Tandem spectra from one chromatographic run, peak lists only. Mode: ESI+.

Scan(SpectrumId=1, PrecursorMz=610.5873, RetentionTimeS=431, Mz=[59.0624,283.2632,311.2588,312.2621,313.2638,337.2739,338.2773,339.2809,574.4871,575.4954,593.5048], i=[11,6,14,25,16,12,25,19,4,100,26])

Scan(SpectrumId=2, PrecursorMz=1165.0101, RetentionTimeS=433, Mz=[574.5167,613.4802,1165.0090], i=[100,79,68])

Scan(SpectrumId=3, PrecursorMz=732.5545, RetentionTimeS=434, Mz=[184.0732,591.5349,732.5588], i=[20,100,80])

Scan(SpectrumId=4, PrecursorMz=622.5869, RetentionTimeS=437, Mz=[59.0623,206.1852,323.2194,351.2518,353.2637,379.2854,381.2982,528.5172,545.4393,545.4589,546.5187,587.4877,605.4866,622.5892], i=[14,1,1,5,1,2,6,2,1,1,2,1,6,100])

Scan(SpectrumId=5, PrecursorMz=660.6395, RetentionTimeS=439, Mz=[268.2125,285.2189,286.2185,308.2928,336.3271,338.2777,339.2881,340.2939,341.2931,360.2585,615.5757,625.5049,643.5253,660.6414], i=[2,2,2,6,17,2,11,18,11,3,9,8,15,100])

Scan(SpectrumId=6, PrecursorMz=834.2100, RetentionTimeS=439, Mz=[223.0630,267.0010,281.0500,297.0845,341.0141,355.0693,371.1017,429.0898,445.1216,447.0971,651.5361,775.5325,776.6141,834.2172], i=[2,2,4,2,3,20,25,9,12,2,2,3,2,100])

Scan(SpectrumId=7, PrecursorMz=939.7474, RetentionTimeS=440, Mz=[121.0642,662.6148,669.6600,687.6653,740.4531,771.6879,789.7122,807.7370,825.7301,842.7565,905.6932,922.7181], i=[15,7,18,9,3,4,14,7,100,85,4,80])

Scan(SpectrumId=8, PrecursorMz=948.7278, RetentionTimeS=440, Mz=[121.0644,391.2849,477.4893,695.6703,713.7006,774.5786,774.6398,815.7339,833.7484,851.7435,868.7249,868.7798,868.8336,948.7213], i=[9,9,4,9,4,6,3,9,4,50,2,35,3,100])

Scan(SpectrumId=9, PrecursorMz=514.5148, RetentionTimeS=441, Mz=[81.0688,95.0846,418.4494,443.4615,454.4699,461.4716,479.4822,497.4548,497.4909,514.5185], i=[3,4,3,46,11,29,100,4,19,26])

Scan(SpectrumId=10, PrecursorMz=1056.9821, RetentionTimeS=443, Mz=[312.2603,314.2795,585.5317,586.5154,587.5208,588.5358,786.5798], i=[4,6,9,100,8,6,6])

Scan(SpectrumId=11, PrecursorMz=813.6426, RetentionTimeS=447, Mz=[184.0721,185.0770,225.1003,589.5537,614.5618,628.5377,712.5620,755.5900], i=[85,10,11,100,6,6,18,7])

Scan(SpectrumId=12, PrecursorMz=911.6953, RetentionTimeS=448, Mz=[137.0584,182.1639,643.6251,779.6701,779.7001,797.7026,814.7311,876.7776,894.6843,911.6981], i=[21,3,11,5,11,100,63,5,89,41])

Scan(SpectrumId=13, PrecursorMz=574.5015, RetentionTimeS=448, Mz=[97.0275,115.0398,149.0218,175.0586,205.0837,235.2242,269.2401,279.1550,296.1842,479.4383,539.4935,557.4554,557.4858,574.5087], i=[4,11,10,41,12,7,3,28,4,4,2,2,4,100])

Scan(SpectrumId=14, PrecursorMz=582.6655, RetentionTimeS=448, Mz=[283.2301,311.2594,313.2712,339.2847,528.5632,546.5346,546.5760,547.4705,547.5258,564.5301,564.5488,565.4505,565.4804], i=[3,100,4,16,4,9,6,93,4,9,8,3,8])

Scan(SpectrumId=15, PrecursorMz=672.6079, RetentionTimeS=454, Mz=[236.2352,254.2474,272.2568,282.2793,618.5798,636.5958,654.6013,672.6130], i=[2,5,2,2,4,13,49,100])

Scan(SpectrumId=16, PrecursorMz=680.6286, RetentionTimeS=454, Mz=[383.1412,439.2036,495.2657,551.3290,607.3912,663.4531], i=[3,9,25,34,54,100])

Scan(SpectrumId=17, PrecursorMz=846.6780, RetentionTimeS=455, Mz=[184.0722,575.5038,788.6167,846.6751], i=[11,3,100,43])

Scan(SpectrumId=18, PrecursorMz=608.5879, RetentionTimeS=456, Mz=[311.2576,337.2737,384.1430,439.1967,440.2077,495.2659,496.2638,551.3240,552.3303,572.5370,573.4866,590.5440,590.5708,591.4921], i=[14,15,11,8,25,23,100,10,72,13,27,12,6,9])

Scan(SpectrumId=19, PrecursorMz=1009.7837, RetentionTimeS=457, Mz=[137.0587,723.7035,741.7099,759.7292,841.7471,859.7532,877.7632,877.7913,895.7714,912.8022,992.7524,1009.7797], i=[13,22,10,6,8,29,9,4,100,93,63,35])

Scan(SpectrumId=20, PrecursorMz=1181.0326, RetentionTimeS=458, Mz=[588.5286,615.4963,1181.0472], i=[100,36,65])

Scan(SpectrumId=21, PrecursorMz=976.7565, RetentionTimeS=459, Mz=[121.0642,723.7039,741.7073,825.7480,843.7585,861.7664,879.7805,896.8074,959.7302,976.7644], i=[18,24,9,5,25,11,100,84,7,83])

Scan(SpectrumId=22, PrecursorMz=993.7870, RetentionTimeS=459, Mz=[121.0645,723.6940,741.7122,843.7582,861.7684,879.7816,896.8049,959.7371,976.7622,993.7879], i=[12,26,9,22,12,100,96,4,84,28])

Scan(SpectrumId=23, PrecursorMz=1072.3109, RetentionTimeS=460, Mz=[281.0495,341.0169,355.0710,371.1018,429.0911,445.1209,503.1059,519.1396,663.4553,664.4565,665.4567,681.4792,1037.2710,1072.3080], i=[4,3,12,12,7,8,5,2,2,5,3,1,9,100])

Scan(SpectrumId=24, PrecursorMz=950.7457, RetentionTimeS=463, Mz=[121.0643,697.6805,715.6990,799.7393,817.7452,835.7497,853.7629,870.7878,933.7227,950.7423], i=[22,26,8,4,17,11,100,75,5,94])

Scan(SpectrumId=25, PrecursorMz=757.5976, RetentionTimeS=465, Mz=[184.0717,185.0756,615.5672,616.5760,739.6019,755.1699,757.5885], i=[13,1,1,11,1,1,100])

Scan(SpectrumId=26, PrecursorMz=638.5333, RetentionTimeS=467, Mz=[283.2626,311.2935,337.2718,338.2772,339.2840,340.2940,341.2971,353.2695,367.2861,547.4730,561.4910,602.5241,603.5258,621.5377], i=[37,37,9,17,22,18,14,8,15,6,5,5,100,24])

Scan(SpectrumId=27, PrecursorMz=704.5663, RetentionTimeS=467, Mz=[184.0722,313.2736,392.2933,563.5376,704.5607], i=[7,13,8,42,100])

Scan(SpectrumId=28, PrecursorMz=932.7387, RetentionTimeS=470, Mz=[121.0647,697.6784,788.6060,799.7340,817.7475,835.7542,852.7815,915.7062,932.7346], i=[16,7,3,4,14,74,34,6,100])

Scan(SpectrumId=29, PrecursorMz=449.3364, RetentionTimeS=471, Mz=[59.0620,449.3344], i=[61,100])

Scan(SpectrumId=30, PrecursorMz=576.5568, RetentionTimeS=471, Mz=[206.1896,207.1940,208.2006,556.5471,558.5505,576.5632], i=[17,20,8,2,50,100])

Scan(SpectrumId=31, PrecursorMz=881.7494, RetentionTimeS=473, Mz=[59.0636,599.5024,603.5270,627.4710,784.7418,786.6745,804.7107,823.6396,863.6542,863.7347,864.6405,864.6880,864.7125,881.7416], i=[3,2,4,2,4,4,2,2,2,6,4,12,2,100])

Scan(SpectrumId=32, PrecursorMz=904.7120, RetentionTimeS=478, Mz=[305.2095,547.4620,547.4806,573.4796,587.4533,589.4923,605.4648,605.5325,615.4644,617.5190,633.4736,869.6858,887.7076], i=[5,5,5,4,4,4,4,3,53,4,4,100,7])

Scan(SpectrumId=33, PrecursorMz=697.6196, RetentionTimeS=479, Mz=[88.1140,102.0910,102.1296,103.0878,423.3253,424.3069,577.5315,577.5824,578.5208,580.5270,582.5236,582.5499,637.4749,680.4799], i=[19,62,34,47,43,24,39,28,100,56,22,77,86,37])

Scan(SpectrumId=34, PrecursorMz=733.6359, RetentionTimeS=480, Mz=[184.0727,591.5703,592.5751], i=[4,10,100])

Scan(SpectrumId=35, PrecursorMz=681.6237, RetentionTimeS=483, Mz=[495.2659,496.2697,551.3287,552.3303,607.3917,608.3943,664.4570], i=[6,14,4,19,3,29,100])

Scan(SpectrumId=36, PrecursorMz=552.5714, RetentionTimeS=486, Mz=[212.2380,230.2512,264.2701,282.2790,340.3582,496.2570,516.5137,517.3445,534.5565,535.5056,552.5692], i=[15,2,6,2,7,2,1,1,30,19,100])

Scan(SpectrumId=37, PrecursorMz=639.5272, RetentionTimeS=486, Mz=[337.2736,338.2780,339.2894,340.2931,341.3055,342.3080,603.5347,604.5370,622.5496], i=[9,9,43,47,10,11,3,100,11])

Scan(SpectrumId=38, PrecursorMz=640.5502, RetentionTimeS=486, Mz=[337.2733,338.2780,339.2879,340.2933,341.2972,342.3095,343.3112,604.5392,605.5417,623.5529], i=[3,7,21,32,26,8,5,4,100,9])

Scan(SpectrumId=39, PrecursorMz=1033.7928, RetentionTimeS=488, Mz=[413.2666,643.5271,1033.8037], i=[28,100,60])

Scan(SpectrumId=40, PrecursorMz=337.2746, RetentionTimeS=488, Mz=[59.0624,279.1031,337.2738], i=[100,3,75])

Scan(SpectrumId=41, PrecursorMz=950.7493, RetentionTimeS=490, Mz=[137.0581,699.6898,699.7183,817.7435,835.7388,835.7773,853.7684,870.7926,915.6841,915.7723,933.7064,933.8376,947.7279,950.7426], i=[4,1,1,2,2,2,15,14,1,2,2,3,1,100])

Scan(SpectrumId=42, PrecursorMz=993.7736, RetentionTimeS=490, Mz=[137.0591,602.6163,603.6224,725.7154,743.7314,843.7311,843.7711,861.7265,861.7806,879.7772,896.8090,913.8352,976.7734,993.7749], i=[9,2,2,6,2,2,3,2,12,49,33,2,47,100])

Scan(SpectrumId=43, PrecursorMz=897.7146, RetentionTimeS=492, Mz=[59.0619,301.1396,618.5817,619.5803,809.6002,812.6234,812.6652,839.6309,879.6669,880.7792,894.8488,895.6771], i=[11,8,39,100,6,9,4,15,4,8,4,4])

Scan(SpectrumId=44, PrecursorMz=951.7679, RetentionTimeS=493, Mz=[121.0641,699.6967,819.7543,837.7652,854.7946,917.7208,934.7494], i=[10,4,7,91,49,9,100])

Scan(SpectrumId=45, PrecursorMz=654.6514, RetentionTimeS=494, Mz=[59.0621,339.2848,353.2785,381.3026,383.2916,553.4379,577.5076,577.5394,578.5830,596.6001,619.5493,619.6140,637.5779,654.6489], i=[13,1,2,1,1,1,1,1,1,1,2,1,1,100])

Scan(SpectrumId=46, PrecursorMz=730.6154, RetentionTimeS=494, Mz=[184.0717,339.2915,392.2927,589.5536,635.5646,653.5670,695.6019], i=[39,6,3,100,3,7,3])

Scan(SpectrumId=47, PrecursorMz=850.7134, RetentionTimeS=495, Mz=[311.2557,547.4727,551.4445,551.5111,559.4360,561.4547,575.5067,577.5273,579.4624,607.5054,815.6801,833.6779,833.7041,850.7148], i=[2,5,2,2,2,2,4,3,14,5,16,2,2,100])

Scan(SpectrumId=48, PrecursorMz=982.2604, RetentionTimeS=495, Mz=[266.9945,281.0488,297.0846,341.0154,355.0713,371.1015,429.0888,445.1190,503.1079,519.1279,519.1472,885.7493,965.7212,982.2575], i=[1,3,2,3,12,13,6,9,2,1,1,2,1,100])

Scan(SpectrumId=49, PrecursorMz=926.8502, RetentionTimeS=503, Mz=[121.0658,137.0592,573.4866,575.4960,753.7332,755.7567,771.7384,873.8184,891.6901,891.7304,891.8171,908.7025,909.8220,926.8416], i=[12,9,11,12,9,8,10,16,10,7,13,10,100,82])

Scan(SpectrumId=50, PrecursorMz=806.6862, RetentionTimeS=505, Mz=[311.2578,517.4220,519.4409,535.4319,545.4575,547.4709,549.4824,563.4662,573.4893,575.5052,753.6370,771.6472,789.6647,806.6813], i=[3,9,16,11,6,46,4,9,6,5,5,36,6,100])

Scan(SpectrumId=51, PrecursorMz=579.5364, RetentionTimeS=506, Mz=[301.1414,579.5358], i=[75,100])

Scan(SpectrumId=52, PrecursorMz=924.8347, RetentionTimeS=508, Mz=[137.0582,301.1404,302.1434,534.5234,645.5405,646.5428,753.7436,871.7927,889.7972,907.7111,907.8151], i=[9,17,7,20,46,100,6,4,6,4,31])

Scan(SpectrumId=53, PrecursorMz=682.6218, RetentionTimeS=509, Mz=[380.2896,381.2997,382.3041,383.3068,409.3293,410.3348,411.3410,576.5018,577.5111,604.5388,605.5419,609.3978,665.4581,665.5655], i=[6,53,100,76,5,9,7,5,19,7,70,9,37,7])

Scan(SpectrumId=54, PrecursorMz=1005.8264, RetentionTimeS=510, Mz=[121.0645,753.7444,873.8101,891.8179,908.8463,971.7799,988.8040,1005.8210], i=[12,8,17,85,49,8,100,27])

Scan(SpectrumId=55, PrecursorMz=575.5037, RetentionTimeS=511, Mz=[149.0235,150.0256,205.0835,206.0886,243.2083,247.2430,279.1606,280.1644,296.1855,297.1739,297.1897,515.5144,557.5607,575.5028], i=[10,3,6,5,1,1,17,17,1,1,1,1,1,100])

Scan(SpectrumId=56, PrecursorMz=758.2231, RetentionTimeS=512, Mz=[147.0652,184.0721,207.0320,221.0841,281.0518,295.1034,326.9668,341.0179,355.0706,415.0376,429.0901,503.1093,741.1935,758.2234], i=[2,4,2,5,20,1,2,9,7,7,11,17,1,100])

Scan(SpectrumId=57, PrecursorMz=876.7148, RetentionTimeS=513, Mz=[59.0628,293.2122,547.4799,549.4867,575.5052,577.5187,587.4686,603.4613,603.5300,605.4772,789.6292,841.6815,841.7145,859.7026], i=[4,20,5,41,11,18,8,100,9,80,6,13,5,32])

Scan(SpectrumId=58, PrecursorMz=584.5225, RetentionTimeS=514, Mz=[285.2263,309.2783,311.2563,312.2682,313.2763,337.3104,507.3311,549.4603,549.4919,549.5244,567.4706,567.5333,567.5688,584.5143], i=[12,79,55,6,27,11,12,22,100,8,6,64,40,57])

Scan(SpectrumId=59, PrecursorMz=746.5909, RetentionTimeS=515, Mz=[184.0721,475.3445,503.3693,547.4715,605.5479,645.5396,729.6446], i=[5,6,7,38,100,3,9])

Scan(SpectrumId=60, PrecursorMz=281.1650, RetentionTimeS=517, Mz=[122.0290,123.0328,149.0220,150.0262,151.0277,205.0849,206.0875,207.0910,281.1616], i=[4,6,61,79,100,7,12,25,39])

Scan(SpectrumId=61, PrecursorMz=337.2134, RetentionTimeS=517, Mz=[59.0624,337.2138], i=[100,46])

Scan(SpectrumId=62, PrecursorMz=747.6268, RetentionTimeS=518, Mz=[59.0629,375.2643,376.2552,393.2619,394.2682,548.4794,605.5391,606.5517,646.6140,687.5214,730.6445,745.2482,747.6194], i=[6,1,2,2,2,2,1,22,3,3,32,2,100])

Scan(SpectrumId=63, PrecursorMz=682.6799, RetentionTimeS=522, Mz=[381.2961,383.3133,411.3496,439.3777,465.3913,493.4273,496.2710,497.2693,552.3314,553.3340,605.5564,609.3969,665.4564,682.6750], i=[4,4,10,18,43,14,8,7,5,8,4,18,100,28])

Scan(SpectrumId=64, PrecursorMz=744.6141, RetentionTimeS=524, Mz=[503.4123,515.4058,543.4461,603.5311,726.6764,744.6150], i=[7,3,6,100,7,52])

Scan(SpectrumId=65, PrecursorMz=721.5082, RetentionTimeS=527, Mz=[59.0623,449.3619,450.3621,477.3902,478.3969,480.4140,491.4097,492.4106,519.4431,520.4418,580.5355,686.6942,703.6918,721.5060], i=[3,6,10,10,20,5,5,9,20,50,4,3,3,100])

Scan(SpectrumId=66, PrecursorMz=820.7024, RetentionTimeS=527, Mz=[184.0724,521.4224,546.4382,547.4705,548.4665,549.4834,551.5063,561.4561,575.5179,577.5197,762.5866,785.6686,803.6771,820.7055], i=[3,2,2,14,4,22,2,2,2,2,2,2,6,100])

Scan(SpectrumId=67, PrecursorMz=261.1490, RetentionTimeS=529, Mz=[98.9763,99.9819,119.0839,139.9991,159.0331,160.0305,160.0430,201.1473,226.1549], i=[100,7,8,33,9,36,18,10,32])

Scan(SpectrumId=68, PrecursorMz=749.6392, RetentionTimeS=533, Mz=[59.0621,321.2061,475.3480,476.3448,478.3578,478.3773,548.4634,549.4916,550.4927,608.5798,689.5444,749.6400], i=[9,1,1,1,1,1,1,5,14,1,2,100])

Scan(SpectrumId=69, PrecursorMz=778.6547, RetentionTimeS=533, Mz=[88.1124,221.0487,493.4223,507.4070,519.4400,521.4562,535.4368,547.4714,743.6212,761.6339,778.6613], i=[5,2,3,2,46,65,3,7,10,5,100])

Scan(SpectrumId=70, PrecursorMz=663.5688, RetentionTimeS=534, Mz=[173.0950,327.0825,381.3114,383.1406,409.3530,439.2005,495.2636,551.3265,607.3909,645.6560,663.5724], i=[4,4,4,5,11,22,80,83,100,3,28])

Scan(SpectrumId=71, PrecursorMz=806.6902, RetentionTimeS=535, Mz=[521.4562,533.4178,535.4323,547.4714,548.4742,549.4774,575.5023,717.7260,735.7369,753.7480,771.7597,789.6561,789.7694,806.6814], i=[2,3,4,16,26,41,13,4,17,16,11,5,64,100])

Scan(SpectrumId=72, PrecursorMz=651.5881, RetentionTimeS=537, Mz=[236.2442,250.2529,251.2642,264.2694,265.2725,339.2839,369.3341,397.3711,444.3104,615.6458,633.5490,633.5831,633.6343,651.5861], i=[3,5,4,12,14,11,18,22,5,7,5,35,100,11])

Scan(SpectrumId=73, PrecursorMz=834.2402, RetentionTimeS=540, Mz=[281.0513,355.0713,356.0681,357.0687,535.4395,545.4547,547.4689,549.4886,561.4494,563.4680,575.5084,591.4988,817.6888,834.2424], i=[3,8,5,7,4,4,11,7,15,25,5,4,16,100])

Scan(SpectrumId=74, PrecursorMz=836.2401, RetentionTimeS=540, Mz=[545.4592,547.4753,548.4766,549.4819,562.4557,563.4682,564.4691,565.4729,575.5068,577.5184,801.7028,818.6949,819.6943,836.2405], i=[8,25,11,26,10,23,18,12,11,8,13,9,14,100])

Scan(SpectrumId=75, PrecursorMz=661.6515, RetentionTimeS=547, Mz=[208.2050,293.2084,346.3480,360.3525,502.5022,520.5128,626.6187,643.5238,643.5596,643.6157], i=[6,3,5,10,9,15,100,6,4,35])

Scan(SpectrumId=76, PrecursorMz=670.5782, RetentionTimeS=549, Mz=[363.3060,365.3203,381.3139,399.3280,653.5502,670.5762], i=[3,95,19,4,7,100])

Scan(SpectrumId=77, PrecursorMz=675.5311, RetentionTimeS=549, Mz=[360.3511,640.6276,658.6375,675.5372], i=[41,100,4,10])

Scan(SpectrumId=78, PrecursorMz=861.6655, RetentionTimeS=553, Mz=[547.4741,548.4750,550.4908,561.4497,562.4531,574.4961,575.5062,576.5076,588.4709,589.4821,590.3828,590.4876,826.7067,844.7114], i=[24,48,8,24,50,12,29,66,15,52,9,100,7,91])

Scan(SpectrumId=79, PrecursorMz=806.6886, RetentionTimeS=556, Mz=[521.4548,533.4193,535.4324,547.4717,549.4865,789.6583,806.6877], i=[5,5,5,26,100,5,50])

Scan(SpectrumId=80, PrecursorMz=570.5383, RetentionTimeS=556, Mz=[71.0502,89.0612,129.0938,147.1005,157.0844,165.0883,175.0960,521.4223,535.4675,535.5231,553.5174], i=[14,41,3,53,13,6,100,5,8,5,36])

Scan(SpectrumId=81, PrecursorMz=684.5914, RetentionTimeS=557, Mz=[355.0692,367.3297,377.3184,379.3364,383.3168,395.3322,411.3574,413.3456,667.5635,667.6260,684.5923], i=[2,2,2,68,3,11,3,3,4,3,100])

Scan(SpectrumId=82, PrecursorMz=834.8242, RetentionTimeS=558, Mz=[88.1124,547.4678,548.4786,549.4821,561.4502,563.4600,575.5040,576.5096,577.5134,763.7717,781.7737,799.7968,817.6930,817.8047], i=[10,12,21,35,4,10,32,74,100,13,15,7,10,44])

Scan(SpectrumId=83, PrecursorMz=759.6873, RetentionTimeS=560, Mz=[184.0733,185.0763,265.1443,279.1597,293.1771,307.1913,321.2075,335.2217,387.2900,405.3001,423.3113,451.3428,759.6781], i=[43,6,2,2,2,2,1,2,6,12,18,2,100])

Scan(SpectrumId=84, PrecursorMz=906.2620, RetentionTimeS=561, Mz=[147.0641,207.0323,221.0834,266.9964,281.0512,295.1030,341.0174,355.0697,415.0354,429.0874,503.1091,651.1426,889.2338,906.2604], i=[1,1,3,1,3,1,4,11,1,18,2,1,2,100])

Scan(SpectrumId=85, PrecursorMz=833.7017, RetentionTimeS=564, Mz=[88.1129,89.1159,547.4717,548.4751,549.4852,550.4910,562.4540,574.4924,575.5041,576.5071,577.5209,578.5201,815.7886,816.6804], i=[36,4,13,27,21,37,4,5,41,100,3,7,4,13])

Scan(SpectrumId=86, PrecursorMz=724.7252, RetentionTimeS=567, Mz=[393.3502,409.3467,451.3767,453.3866,479.4059,481.4222,495.4393,507.4384,523.4702,647.5908,664.4515,688.7025,689.6287,706.7070], i=[66,14,26,7,17,10,41,10,63,9,23,11,15,100])

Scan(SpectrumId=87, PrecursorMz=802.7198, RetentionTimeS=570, Mz=[311.2578,505.4220,507.4380,519.4403,531.4402,533.4554,545.4557,547.4712,559.4728,561.4847,571.4737,573.4874,784.7557,785.6627], i=[9,39,14,12,100,7,24,61,41,8,12,57,8,24])

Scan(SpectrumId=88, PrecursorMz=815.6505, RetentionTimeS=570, Mz=[311.2580,517.4247,518.4287,519.4406,520.4434,543.4409,544.4439,548.4755,571.4713,572.4752,573.4869,574.4893,576.5052,798.6682], i=[10,18,30,9,14,30,53,11,15,35,60,100,16,35])

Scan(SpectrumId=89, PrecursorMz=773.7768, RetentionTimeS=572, Mz=[184.0748,237.2220,311.2570,445.4006,519.4377,547.4734,573.4879,737.7520,755.6524,755.7568,756.7744,773.7661], i=[5,3,5,4,100,66,4,40,12,38,3,56])

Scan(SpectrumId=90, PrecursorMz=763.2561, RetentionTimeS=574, Mz=[184.0724,185.0743,491.4070,492.4021,492.4247,493.4283,519.4400,520.4412,521.4602,522.4498,547.4667,547.4937,549.5040,578.5153], i=[100,15,31,13,11,22,82,87,45,21,10,8,9,16])

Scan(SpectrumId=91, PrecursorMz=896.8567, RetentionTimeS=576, Mz=[308.2936,577.5104,578.5209,579.5267,604.5397,605.5399,614.5991,632.6083,795.6478,861.7762,878.8403,879.7219,879.8049,896.8448], i=[3,6,13,13,6,8,21,11,28,8,11,2,4,100])

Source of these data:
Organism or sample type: Aedes albopictus
Run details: method: QTOF positive mode; time: 11 days post-oviposition; treatment: short day photoperiod (8h light:16h dark), diapause; material: eggs
Dataset: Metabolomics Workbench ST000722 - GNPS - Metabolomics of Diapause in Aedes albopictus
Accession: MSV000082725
